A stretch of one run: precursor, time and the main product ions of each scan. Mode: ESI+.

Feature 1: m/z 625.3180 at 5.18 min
625.3153 999
611.4307 20
610.9326 34
607.9315 43
603.4374 21
590.4340 33
582.8923 24
582.2789 28
562.3930 29
526.4340 21
523.3549 23
493.9368 22
425.3545 21
418.9669 25
223.1519 26
223.1390 19
194.1954 28
100.1133 21

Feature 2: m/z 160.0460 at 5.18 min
145.0553 227
129.0561 213
128.0547 49
128.0440 71
118.0634 47
117.0587 999
102.0490 296
102.0423 63
101.0400 45
90.0451 192
89.0444 66
89.0392 196
77.0424 85

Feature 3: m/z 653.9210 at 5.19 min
637.2915 610
636.4694 584
586.1837 441
571.2648 779
538.8524 441
525.5422 428
517.8765 428
516.8860 999
510.3589 428
508.8060 389
486.5038 480
483.3079 480
426.1923 428
419.4291 506
376.7208 402
366.1965 649
263.1221 389
239.1243 454

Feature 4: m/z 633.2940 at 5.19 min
611.4153 999
611.2997 470
610.9231 744
567.9245 509
558.2596 323
549.2294 313
534.3534 519
515.2144 304
506.2975 323
505.2427 411
463.6693 558
408.7846 353
325.1871 323
273.1553 304
269.0760 323
185.0049 304
114.0940 480
112.1134 588

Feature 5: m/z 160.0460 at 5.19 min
145.0520 112
130.0663 59
129.0576 148
128.0526 112
118.0633 107
117.0574 999
116.0473 47
102.0466 212
101.0424 70
90.0475 354
89.0443 98
77.0405 107

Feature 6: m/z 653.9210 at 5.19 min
637.2589 304
599.4429 999
517.3583 243
510.4355 250
503.0637 277
480.3321 378
479.1095 344
459.1282 385
446.3167 337
446.2304 283
440.1950 290
406.2368 432
262.0602 452
256.1629 230
241.0715 290
149.0263 216
130.0581 290
114.0429 283

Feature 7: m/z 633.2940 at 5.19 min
626.4598 267
625.3881 312
624.8193 357
611.4132 999
603.8502 303
596.9250 375
584.2516 330
563.0363 312
534.3119 267
503.8830 428
498.3723 419
496.7375 294
461.1264 276
447.3323 294
401.2328 294
355.2417 366
249.0341 259
227.1845 321

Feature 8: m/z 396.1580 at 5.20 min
379.1589 222
378.1892 82
360.2640 162
338.2412 79
337.1624 125
337.1443 193
336.1718 90
336.1553 82
296.1442 114
293.1620 82
268.0943 88
235.1373 115
235.1281 84
222.0753 999
172.0466 119
160.0833 163
158.0987 140
96.0692 81

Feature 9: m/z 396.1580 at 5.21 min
379.1870 153
379.1594 537
337.1487 173
337.1345 152
336.1671 131
315.1582 193
291.1436 111
288.2381 130
277.1183 122
268.2216 155
235.1335 441
223.0788 112
222.0852 569
222.0754 999
115.0916 160
114.0921 205
112.1164 132
70.0674 134

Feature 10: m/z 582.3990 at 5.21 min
524.3966 537
518.3867 523
510.3953 820
510.3766 542
454.3246 460
453.8438 432
444.8342 428
396.7947 858
381.2982 698
380.2630 453
341.2493 740
324.7563 705
301.0775 488
212.1725 499
210.1673 418
210.1465 474
114.0930 999
114.0880 470

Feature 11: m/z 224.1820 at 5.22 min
209.1177 93
208.1104 48
143.1367 54
142.1345 999
100.1132 135
97.9693 52
83.0854 65
60.0565 63

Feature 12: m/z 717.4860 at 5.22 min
717.4946 999
701.4691 11
697.2523 10
690.7485 17
680.5518 23
676.1266 10
675.9525 11
671.2641 19
660.3586 14
652.8838 10
634.3427 49
623.8836 11
615.2002 15
609.4333 9
578.0825 20
557.5665 16
273.1426 9
229.1857 10

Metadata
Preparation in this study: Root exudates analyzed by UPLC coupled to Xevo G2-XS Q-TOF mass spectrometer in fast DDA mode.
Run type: pooled QC
Data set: CoverCrop RootExudates LCMS/MS DDA
Accession: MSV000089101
